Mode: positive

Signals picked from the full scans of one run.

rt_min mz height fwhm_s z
15.70 672.641 1.6e1 12 -
15.70 109.520 1.1e1 7 -
15.70 647.643 1.1e1 6 -
15.70 513.508 1.1e1 3 -
15.71 624.644 2.9e1 5 -
15.71 615.552 1.5e1 5 -
15.71 365.110 1.2e1 5 -
15.72 758.483 5.3e1 4 -
15.72 241.890 2.9e1 4 -
15.72 512.517 2.6e1 5 -
15.73 660.637 2.5e1 5 -
15.73 598.618 1.4e1 4 -
15.74 574.530 3.3e1 4 -
15.74 534.494 3.0e1 5 -
15.74 622.631 3.0e1 4 -
15.74 662.669 2.8e1 3 -
15.74 593.581 2.7e1 3 -
15.74 365.275 2.5e1 6 -
15.74 609.604 2.4e1 4 -
15.74 182.197 1.6e1 4 -
15.74 928.236 1.5e1 5 -
15.74 313.910 1.1e1 3 -
15.74 504.470 1.1e1 5 -
15.75 578.568 4.6e1 5 1
15.75 550.539 4.3e1 9 -
15.75 565.546 3.1e1 4 -
15.75 644.611 2.4e1 4 -
15.75 615.584 1.5e1 11 -
15.75 229.132 8.1e0 4 -
15.75 588.541 3.3e1 9 -
15.75 526.532 3.2e1 5 -
15.75 616.575 2.9e1 16 -
15.75 586.523 1.6e1 4 -
15.75 452.121 9.1e0 3 -
15.76 592.578 4.5e1 16 -
15.76 607.427 3.8e1 5 -
15.76 562.539 3.6e1 11 -
15.77 354.196 6.4e1 6 -
15.77 618.593 2.9e1 5 -
15.77 614.558 2.4e1 4 -
